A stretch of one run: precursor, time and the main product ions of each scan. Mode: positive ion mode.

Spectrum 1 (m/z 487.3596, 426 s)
**vs, > 50 %** 487.3602
**m, 5–20 %** 95.0896; 119.0817; 149.0612; 158.9623; 205.2054; 213.1122; 217.1935; 224.0043; 273.2536; 283.1561; 307.2148; 315.1849; 351.2378; 353.2554; 374.8846; 375.3434; 408.7145; 440.2348; 456.1449; 456.3405; 470.3626

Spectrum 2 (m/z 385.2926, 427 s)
**vs, > 50 %** 385.2894
**s, 20–50 %** 383.1855
**m, 5–20 %** 366.3705
**w, ≤ 5 %** 119.0880; 142.9312; 175.9583; 212.8011; 229.1510; 262.8327; 273.2631; 281.2398; 303.7946; 314.1570; 324.3342; 328.1849; 340.2391; 342.8360; 367.1019; 367.3764; 368.2239; 383.2805; 383.3951

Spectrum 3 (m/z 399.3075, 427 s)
**vs, > 50 %** 399.3063
**m, 5–20 %** 115.9358; 190.1470; 213.0509; 246.7933; 263.9277; 267.8645; 268.1024; 269.1332; 281.2489; 289.2095; 332.1957; 389.9029; 397.2630
**w, ≤ 5 %** 163.1550; 178.1697; 252.8142; 267.1548; 299.1535; 311.2884; 335.1880; 357.1824

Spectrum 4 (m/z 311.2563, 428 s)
**vs, > 50 %** 311.2542
**s, 20–50 %** 106.9799; 203.9126; 309.1300; 309.2036
**m, 5–20 %** 93.0702; 117.0680; 145.0616; 149.1387; 165.1644; 197.1569; 198.1643; 199.1714; 227.2478; 227.8182; 235.2225; 237.2109; 273.1578; 275.2374; 292.9823; 309.3250
**w, ≤ 5 %** 199.9643

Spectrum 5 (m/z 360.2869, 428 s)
**vs, > 50 %** 281.2450; 360.2828
**s, 20–50 %** 105.0393; 135.1195; 219.2130; 230.1312; 255.1011; 272.7336; 282.2354; 337.7033; 340.3493; 343.2267; 345.9756; 358.2439; 358.3653
**m, 5–20 %** 323.3424; 343.2526
**w, ≤ 5 %** 108.9092

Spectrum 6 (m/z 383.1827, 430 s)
**vs, > 50 %** 383.1813
**s, 20–50 %** 121.0665; 142.9364; 145.1004; 159.1206; 219.2431; 227.1224; 240.1357; 242.1169; 289.0648; 296.8317; 305.2334; 324.3192; 325.2107; 365.2367; 367.3737; 381.1230; 381.2708; 381.3511
**m, 5–20 %** 137.1286; 366.3788; 379.8690

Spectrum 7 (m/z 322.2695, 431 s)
**vs, > 50 %** 322.2717
**s, 20–50 %** 95.0509; 99.9262; 107.0544; 145.0930; 152.9575; 184.7900; 220.1075; 251.9580; 262.2079; 269.1274
**m, 5–20 %** 151.1071; 155.1413; 173.0325; 229.8723; 239.2237; 317.9297; 318.7465; 319.2868

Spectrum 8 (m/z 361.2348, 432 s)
**vs, > 50 %** 361.2344
**m, 5–20 %** 91.0499; 105.0354; 112.1359; 127.0066; 137.1051; 145.1170; 149.0661; 163.0688; 204.0779; 218.0921; 268.2972; 273.7968; 281.2466; 288.2361; 294.9484; 295.2732; 296.0159; 316.2778; 342.2399; 344.6670; 359.2287

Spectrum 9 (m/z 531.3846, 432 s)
**vs, > 50 %** 531.3832
**m, 5–20 %** 104.9844; 122.0715; 131.0808; 175.0410; 197.0259; 235.1314; 255.2382; 259.2124; 277.1001; 287.7193; 314.7929; 349.1377; 382.1141; 391.1780; 405.7986; 413.6667; 429.2503; 453.3099; 488.2845; 509.2866; 515.5039

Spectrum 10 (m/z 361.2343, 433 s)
**vs, > 50 %** 361.2347
**s, 20–50 %** 156.8738; 163.0790; 268.3048; 273.1516; 320.9815; 359.3755
**m, 5–20 %** 94.0116; 110.9692; 129.0198; 132.9537; 156.1592; 172.1511; 185.0739; 213.0715; 230.0319; 247.7608; 259.1931; 311.2853; 320.2010; 359.2397
**w, ≤ 5 %** 210.1675

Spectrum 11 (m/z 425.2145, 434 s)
**vs, > 50 %** 425.2159
**s, 20–50 %** 186.0687; 238.0669; 296.1934; 325.2061; 330.2830; 358.1648
**m, 5–20 %** 123.9764; 257.0566; 279.1608; 288.9252; 311.2497; 315.1278; 333.2049; 355.2590; 365.1824; 378.1667; 386.1820; 391.8506; 423.2418; 423.3010; 423.3646

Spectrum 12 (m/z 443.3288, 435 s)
**vs, > 50 %** 443.3334
**m, 5–20 %** 135.0501; 191.0372; 236.2126; 245.2230; 257.2417; 263.2329; 294.2065; 299.2429; 310.8250; 384.3186; 397.8463; 417.2968; 422.3741; 428.3633; 439.8124; 441.2911; 441.3003; 441.3414
**w, ≤ 5 %** 329.1843; 358.9336; 441.1700

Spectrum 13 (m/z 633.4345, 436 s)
**vs, > 50 %** 155.1034; 633.4286
**s, 20–50 %** 181.0824; 185.0761; 190.9352; 201.1576; 244.8395; 258.1360; 265.1316; 291.1654; 331.1730; 337.0960; 383.2575; 418.3134; 437.2943; 474.7354; 489.3875; 506.5934; 516.2210; 517.7280; 578.3757; 617.3076

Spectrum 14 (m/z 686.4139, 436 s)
**vs, > 50 %** 627.3521; 684.4406; 686.4082
**s, 20–50 %** 111.0800; 123.1156; 184.0783; 209.1380; 211.0944; 226.9535; 318.2265; 335.2312; 336.2852; 365.1401; 387.2266; 480.3374; 542.6063; 561.3476; 588.3168; 682.8672; 682.9321; 683.3871; 683.9263

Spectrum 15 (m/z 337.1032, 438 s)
**vs, > 50 %** 337.1017
**m, 5–20 %** 96.9715; 100.9638; 135.0824; 136.9626; 172.0332; 193.2221; 193.7924; 207.1711; 256.1478; 263.0875; 265.0637; 276.1989; 280.1825; 288.7593; 293.2137; 295.1220; 295.2247; 295.8713; 297.2354; 312.2159; 335.2424

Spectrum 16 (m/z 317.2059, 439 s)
**vs, > 50 %** 317.2060
**m, 5–20 %** 105.0433; 129.0693; 149.0584; 215.1475; 217.0435; 228.2328; 231.8856; 242.1500; 274.1750; 279.1607; 280.1625; 285.1753; 286.1744; 297.1771; 315.1776; 315.2124
**w, ≤ 5 %** 129.0173; 274.0563

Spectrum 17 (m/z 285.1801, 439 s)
**vs, > 50 %** 285.1800
**s, 20–50 %** 147.9524; 159.1125; 205.9754; 239.1920; 262.9778; 268.2716; 277.2684; 281.3030; 283.1508
**m, 5–20 %** 188.0312; 225.1104

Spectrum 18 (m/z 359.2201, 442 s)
**vs, > 50 %** 359.2172
**m, 5–20 %** 163.0791; 195.1281; 214.2413; 216.2766; 265.1262; 273.1782; 282.2629; 293.0784; 293.1261; 301.2157; 341.2871; 342.2585; 356.2895; 357.2827
**w, ≤ 5 %** 260.1620; 285.9464

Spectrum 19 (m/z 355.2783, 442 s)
**vs, > 50 %** 355.2799
**m, 5–20 %** 108.0844; 123.1205; 126.0999; 127.0920; 149.1002; 163.1486; 170.1593; 226.9544; 236.0450; 249.8016; 253.2771; 263.2402; 264.2389; 285.1805; 295.2837; 303.1868; 304.1774; 335.3784; 337.2763; 350.2210; 353.2711

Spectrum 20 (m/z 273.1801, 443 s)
**vs, > 50 %** 230.2194; 273.1804
**s, 20–50 %** 168.9797; 248.2276
**m, 5–20 %** 92.1050; 95.0837; 103.0761; 118.0965; 146.1232; 149.0805; 194.1975; 207.2001; 209.1155; 212.2060; 229.2085; 230.1344; 231.2192; 247.2314; 249.2258; 254.9423; 265.7450; 271.2620

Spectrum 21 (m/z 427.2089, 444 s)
**vs, > 50 %** 427.2116
**s, 20–50 %** 425.2128
**m, 5–20 %** 133.1051; 142.9398; 185.1334; 195.0638; 201.1088; 211.2103; 241.0213; 251.1620; 279.2110; 350.3060; 359.2178; 361.2281; 361.2719; 385.1533; 403.2041; 411.3096; 417.7893; 424.2665; 425.2881; 425.3521

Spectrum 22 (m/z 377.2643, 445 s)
**vs, > 50 %** 377.2670
**s, 20–50 %** 159.1255; 181.1928; 195.1252; 203.1690; 277.1597; 362.2148; 375.2470; 375.3010
**m, 5–20 %** 229.0459; 346.3095; 350.7498; 361.2722; 375.2085; 375.7060

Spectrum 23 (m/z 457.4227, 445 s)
**vs, > 50 %** 211.2036
**s, 20–50 %** 111.1244; 135.0469; 149.1293; 157.1033; 195.7902; 212.2183; 219.0956; 221.2100; 229.2242; 230.2145; 247.0220; 271.1553; 299.0748; 329.1994; 347.2472; 424.1152; 438.2493; 442.2961; 442.3296; 454.3783; 455.3260

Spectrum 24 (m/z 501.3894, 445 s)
**vs, > 50 %** 273.1768
**s, 20–50 %** 274.1821; 499.3863
**m, 5–20 %** 115.0078; 121.0992; 153.0928; 198.0806; 211.2018; 221.0443; 272.0147; 275.1817; 341.9306; 355.3197; 365.1678; 365.2553; 393.2315; 457.3232; 459.2961; 461.2816; 485.3685; 499.2854; 499.3473

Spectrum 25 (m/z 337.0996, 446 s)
**vs, > 50 %** 106.8524; 205.0939; 238.0424; 251.1492; 255.1075; 258.8661; 265.1288; 280.1962; 281.0397; 291.1897; 295.2283; 308.1605; 321.3200; 335.2416
**s, 20–50 %** 148.0663; 224.2454

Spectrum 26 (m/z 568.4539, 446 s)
**vs, > 50 %** 183.1239; 451.3281; 513.2957; 568.4534
**s, 20–50 %** 102.0923; 158.0750; 177.1166; 191.1666; 195.8818; 265.1677; 301.2261; 308.1989; 311.2837; 312.2932; 337.2647; 343.2969; 487.3079; 499.1230; 507.3965; 565.3740; 565.8287; 566.4957

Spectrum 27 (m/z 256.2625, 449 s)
**vs, > 50 %** 256.2598
**m, 5–20 %** 125.0983; 139.1449; 144.0090; 219.2073; 228.1522; 231.0565; 240.8918
**w, ≤ 5 %** 116.0990

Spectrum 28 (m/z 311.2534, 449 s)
**vs, > 50 %** 311.2514
**s, 20–50 %** 92.0593; 141.0696; 143.1028; 151.0727; 177.1328; 183.1781; 185.1011; 203.1832; 219.2017; 248.0993; 249.2575; 255.2669; 294.2754
**m, 5–20 %** 112.9890; 273.3392; 295.0988; 296.2796; 308.1505

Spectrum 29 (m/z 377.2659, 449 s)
**vs, > 50 %** 377.2645
**s, 20–50 %** 145.0355; 186.7892; 197.1265; 235.0917; 246.2344; 249.1507; 263.2335; 265.1519; 295.2561; 323.6581; 326.2449; 334.2892; 337.1921; 338.1686; 350.1165; 360.2402; 375.1931; 375.2240; 375.2818; 375.3319
**m, 5–20 %** 103.8698

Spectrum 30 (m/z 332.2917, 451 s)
**vs, > 50 %** 239.2326; 313.2740
**s, 20–50 %** 107.0891; 170.9648; 171.0897; 240.2370; 287.2037; 291.1593; 295.7998; 314.3018; 319.1937

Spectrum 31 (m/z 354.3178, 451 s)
**vs, > 50 %** 313.2900; 354.3224
**s, 20–50 %** 95.0837; 118.8862; 147.0847; 183.9545; 199.1238; 200.8604; 246.2247; 267.2852; 281.2801; 284.8900; 287.1959; 298.1115; 311.8472; 331.3010; 337.2589; 337.2831; 339.2635; 340.1990; 352.2891; 352.3242

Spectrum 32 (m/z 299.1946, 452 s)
**vs, > 50 %** 299.1960
**s, 20–50 %** 123.1181; 237.2265; 256.2343; 297.2429
**m, 5–20 %** 109.1026; 121.0991; 130.0822; 149.1364; 178.7841; 189.1276; 213.9730; 217.1905; 219.2074; 221.2217; 256.2629; 257.2516; 279.2277; 297.1639
**w, ≤ 5 %** 208.9659

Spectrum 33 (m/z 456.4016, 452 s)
**vs, > 50 %** 456.4055
**s, 20–50 %** 109.1005; 127.1097; 217.1084; 277.2126; 317.2127; 426.3846; 450.1242; 454.2805
**m, 5–20 %** 97.1050; 191.1695; 200.9790; 207.1744; 254.2120; 283.1560; 311.3133; 396.2792; 411.3097; 411.3864; 439.3585; 441.0201; 454.3611

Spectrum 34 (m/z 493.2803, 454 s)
**vs, > 50 %** 413.3236
**s, 20–50 %** 414.3193
**m, 5–20 %** 135.1129; 171.0354; 258.2265; 272.8920; 333.2675; 351.2795; 400.8104; 415.3142; 437.3168; 446.3534; 448.3614; 449.3102; 471.7842; 474.3817; 490.3075; 490.3468; 491.2668; 491.3168; 491.4036; 493.2854

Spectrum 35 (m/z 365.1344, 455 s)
**vs, > 50 %** 365.1365
**m, 5–20 %** 300.2013; 363.2579
**w, ≤ 5 %** 79.9365; 115.9831; 125.9925; 142.1258; 150.0347; 159.9021; 183.1053; 197.1487; 217.1143; 245.1610; 248.0961; 275.1519; 299.2092; 301.8243; 340.0377; 360.3609; 362.3144; 363.1850; 363.2984

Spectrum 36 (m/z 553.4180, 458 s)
**vs, > 50 %** 299.1960
**s, 20–50 %** 300.1998
**m, 5–20 %** 142.9815; 167.0863; 195.0586; 213.2461; 228.1313; 247.1161; 271.1949; 287.1964; 301.2171; 302.2259; 327.2849; 366.1463; 393.2634; 449.0824; 473.3116; 506.5462; 513.2968; 537.3175; 551.3361; 553.4231

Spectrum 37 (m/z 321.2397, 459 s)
**vs, > 50 %** 321.2394
**s, 20–50 %** 179.1438; 277.2195
**m, 5–20 %** 109.1028; 111.8748; 112.0706; 147.1091; 190.1255; 227.9479; 239.1805; 251.1340; 252.1696; 259.1933; 275.9088; 294.9417; 317.9615; 319.1890; 319.2476
**w, ≤ 5 %** 151.8861

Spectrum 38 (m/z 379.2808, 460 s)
**vs, > 50 %** 379.2780
**m, 5–20 %** 130.9600; 161.0898; 221.9951; 234.8109; 245.0582; 255.2635; 260.8427; 274.2019; 299.1642; 321.2347; 329.1848; 357.1904; 361.1548
**w, ≤ 5 %** 335.2249; 358.1841; 359.2283; 374.7805

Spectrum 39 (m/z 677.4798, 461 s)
**vs, > 50 %** 667.9258; 677.4813
**s, 20–50 %** 135.1127; 151.1069; 241.1048; 258.1847; 320.8674; 321.2344; 336.1073; 344.7740; 350.2541; 365.1326; 366.1295; 426.3765; 478.9656; 542.2926; 591.3250; 619.4672; 643.3523; 656.4838; 675.3276; 675.4334

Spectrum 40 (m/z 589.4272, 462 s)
**vs, > 50 %** 589.4285
**m, 5–20 %** 207.1743; 207.8681; 287.1993; 325.2114; 434.9093; 587.3566
**w, ≤ 5 %** 121.1034; 199.8771; 207.1112; 247.0968; 277.1726; 283.2094; 283.2596; 313.2053; 335.1954; 352.1635; 411.3902; 533.3928; 543.4561; 548.3575; 548.8704

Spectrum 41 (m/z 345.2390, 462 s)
**vs, > 50 %** 345.2387
**m, 5–20 %** 82.9304; 103.0538; 105.0291; 118.9903; 121.0991; 131.8451; 163.0763; 164.0766; 172.2240; 226.7560; 235.2409; 255.2156; 266.1052; 279.2042; 295.0300; 301.2123; 303.2018; 325.3176; 327.3022; 328.2823; 343.2251

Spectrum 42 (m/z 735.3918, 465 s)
**vs, > 50 %** 735.3945
**s, 20–50 %** 615.4417; 616.4514
**m, 5–20 %** 111.0843; 142.9375; 173.2048; 195.0608; 237.0662; 275.0491; 285.9388; 287.1488; 300.2076; 309.1300; 371.1589; 380.2760; 395.2026; 453.2918; 491.3095; 571.4318; 655.4828; 699.3864; 733.5251

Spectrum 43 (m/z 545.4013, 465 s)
**vs, > 50 %** 545.4008
**m, 5–20 %** 119.0814; 123.1180; 133.1003; 181.0906; 195.0302; 195.0580; 199.1263; 211.8671; 233.1087; 249.1124; 267.1124; 283.2661; 311.1537; 325.2060; 339.9857; 340.9920; 379.2822; 406.1184; 476.9979; 507.3827; 528.6727

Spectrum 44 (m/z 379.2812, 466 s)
**vs, > 50 %** 379.2796
**m, 5–20 %** 149.1969; 158.2049; 193.1390; 276.3378; 277.9448; 295.1082; 310.9195; 317.1695; 317.2014; 339.1749; 339.8571; 341.1462; 348.9953; 361.2825; 368.1700; 376.1024; 377.2535; 377.3053
**w, ≤ 5 %** 143.1262

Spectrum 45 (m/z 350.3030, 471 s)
**vs, > 50 %** 350.2988
**s, 20–50 %** 348.2611
**m, 5–20 %** 92.8650; 132.0831; 146.0103; 149.0637; 168.0137; 217.1849; 233.0151; 263.0656; 325.1961; 348.0341

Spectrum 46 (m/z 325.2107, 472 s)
**vs, > 50 %** 325.2100
**s, 20–50 %** 285.2804
**m, 5–20 %** 79.9935; 97.9896; 207.2202; 212.2065; 214.1331; 233.2214; 250.2669; 261.2220; 264.2417; 279.2609; 279.8033; 288.0702; 307.2634; 319.0479

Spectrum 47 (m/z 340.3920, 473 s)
**vs, > 50 %** 340.3930
**s, 20–50 %** 338.1036
**m, 5–20 %** 105.0343; 157.1181; 238.7924; 255.9189; 270.0811; 287.2802; 300.2253; 303.1880; 304.1661; 307.8847; 319.1937; 325.1992; 325.2531; 325.6983; 337.1040
**w, ≤ 5 %** 254.2595

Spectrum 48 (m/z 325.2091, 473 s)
**vs, > 50 %** 325.2087
**s, 20–50 %** 135.1152; 137.1308; 142.9957; 148.0715; 153.1027; 157.0110; 178.1249; 181.0482; 195.1058; 279.2366; 284.0076; 285.2786; 286.2762; 295.1878; 323.2071; 323.2322
**m, 5–20 %** 119.0926; 164.1560; 267.2498; 277.2162; 320.0624

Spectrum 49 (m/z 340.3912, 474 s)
**vs, > 50 %** 340.3924
**m, 5–20 %** 99.0982; 105.0375; 163.0768; 205.1513; 216.1741; 221.2012; 249.7921; 264.1482; 284.0244; 301.0712; 325.9862; 327.1227; 336.2244; 338.1087
**w, ≤ 5 %** 205.0344; 316.1823; 335.9106

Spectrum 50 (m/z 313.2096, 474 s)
**vs, > 50 %** 313.2104
**s, 20–50 %** 105.0293
**m, 5–20 %** 83.9852; 97.0640; 106.0681; 144.0449; 150.1373; 164.1483; 218.2392; 252.2517; 271.2636; 275.1653

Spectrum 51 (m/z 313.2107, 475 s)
**vs, > 50 %** 313.2110
**s, 20–50 %** 106.0394; 123.1161; 127.1099
**m, 5–20 %** 126.0909; 139.1660; 147.0464; 184.8927; 208.8942; 224.2667; 237.2298; 262.2560; 311.2589
**w, ≤ 5 %** 285.2400

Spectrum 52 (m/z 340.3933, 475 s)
**vs, > 50 %** 340.3948
**m, 5–20 %** 105.0352; 123.9102; 157.1208; 159.9677; 163.0664; 177.1620; 179.1438; 209.1014; 212.2010; 217.0881; 240.2806; 256.1199; 284.0512; 296.2866; 297.9677; 301.2150; 303.3029; 305.2819; 311.2505; 321.3063; 338.1111

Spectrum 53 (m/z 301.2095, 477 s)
**vs, > 50 %** 164.8833; 235.1250; 237.1896; 252.9727; 256.2310; 258.2481; 259.2538; 260.2483; 299.1503
**s, 20–50 %** 225.2332

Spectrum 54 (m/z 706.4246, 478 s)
**vs, > 50 %** 672.4227
**s, 20–50 %** 672.9352; 673.4387; 703.4725; 706.4325
**m, 5–20 %** 301.2106; 365.1382; 366.1646; 395.2861; 428.4336; 527.8774; 578.2046; 633.5151; 650.7385; 673.0585; 673.3373; 673.9857; 683.4565; 703.4376; 704.4426; 704.4774; 704.5195

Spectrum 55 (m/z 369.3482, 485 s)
**vs, > 50 %** 369.3530
**s, 20–50 %** 133.0997; 193.1951; 365.8722; 367.1408
**m, 5–20 %** 95.0820; 117.0704; 123.1139; 139.1450; 147.1144; 175.1523; 191.1836; 201.1599; 225.2724; 258.2362; 261.2527; 298.2668; 301.2061; 301.2372; 346.2542; 350.2396; 367.3622

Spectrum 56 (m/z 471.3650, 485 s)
**vs, > 50 %** 471.3593
**s, 20–50 %** 251.0489
**m, 5–20 %** 107.0852; 119.0905; 128.0699; 132.9860; 227.7767; 309.2243; 363.0148; 387.1929; 395.3740; 407.3319; 419.2357; 419.2764; 425.3256; 429.3124; 437.3710; 451.3207; 451.3757; 456.7620; 469.2975; 469.4010

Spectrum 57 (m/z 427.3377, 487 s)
**vs, > 50 %** 427.3374
**s, 20–50 %** 159.0675; 176.8069; 178.1591; 203.1773; 233.0816; 268.1416; 416.7890; 425.1975; 425.3362
**m, 5–20 %** 91.0783; 186.0552; 251.2408; 337.1807; 337.3269; 370.1783; 403.3639; 411.3216; 421.8837; 423.9179; 425.2953; 425.3748

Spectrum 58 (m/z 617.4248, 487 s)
**vs, > 50 %** 617.4319
**s, 20–50 %** 109.1067; 259.1095; 293.1596; 361.1620; 597.0349; 613.3097
**m, 5–20 %** 137.1352; 207.0883; 211.0858; 239.2046; 261.1930; 308.7094; 321.0775; 326.9674; 435.3162; 439.2827; 497.3593; 523.3598; 597.4337; 614.3472; 614.4431

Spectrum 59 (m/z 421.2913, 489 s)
**vs, > 50 %** 421.2927
**m, 5–20 %** 155.1285; 179.0688; 258.9301; 278.3170; 313.8996; 332.3700; 353.1839; 359.2468; 385.3202; 385.4511; 387.0784; 419.2469; 419.3376; 419.3623
**w, ≤ 5 %** 199.9446; 353.2999; 378.2482; 380.2094; 417.9315; 418.1310; 419.3161

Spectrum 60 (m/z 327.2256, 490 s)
**vs, > 50 %** 327.2273
**m, 5–20 %** 107.0336; 121.1036; 158.1203; 163.1502; 177.1645; 189.1578; 197.0846; 247.2473; 248.2435; 249.2418; 265.2394; 266.2744; 269.1336; 284.2658; 285.2768; 290.2263; 300.2635; 307.2183; 317.3689; 325.1970; 325.2839

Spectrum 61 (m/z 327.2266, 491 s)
**vs, > 50 %** 327.2248
**m, 5–20 %** 97.1012; 128.0901; 150.1373; 152.0431; 153.9658; 155.1015; 178.1621; 199.1493; 201.0272; 228.2033; 248.2467; 253.2579; 264.2485; 266.2615; 281.2504; 283.2531; 285.2601; 299.2544; 311.3031; 325.1530; 325.1993

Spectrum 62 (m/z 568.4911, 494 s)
**vs, > 50 %** 312.2448; 568.4952
**s, 20–50 %** 153.0928; 197.1349; 223.1563; 231.2169; 247.8173; 263.2335; 277.1963; 280.2639; 284.2559; 309.1682; 313.2581; 327.2775; 406.3802; 498.8837; 532.4639; 536.4672; 550.4806; 551.5277; 566.3516; 566.3829

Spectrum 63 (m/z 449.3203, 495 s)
**vs, > 50 %** 449.3229
**m, 5–20 %** 95.0237; 183.8118; 205.1058; 263.1562; 299.2851; 315.2277; 318.8779; 349.2718; 365.1491; 377.2047; 381.3000; 383.2084; 431.4099; 446.3535; 447.2032; 447.2369; 447.3148; 447.3843
**w, ≤ 5 %** 314.0273; 334.2021; 376.2891

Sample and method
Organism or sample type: Homo sapiens
Instrument: maXis
Preparation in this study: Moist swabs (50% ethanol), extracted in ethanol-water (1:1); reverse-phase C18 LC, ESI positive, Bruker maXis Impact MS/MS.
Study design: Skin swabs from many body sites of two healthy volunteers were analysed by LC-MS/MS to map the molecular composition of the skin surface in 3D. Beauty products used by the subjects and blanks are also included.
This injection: extract: ethanol-water (1:1); material: skin swab; clinical group: healthy; method: electrospray ionization (positive), C18 reverse phase, maXis Impact
Dataset: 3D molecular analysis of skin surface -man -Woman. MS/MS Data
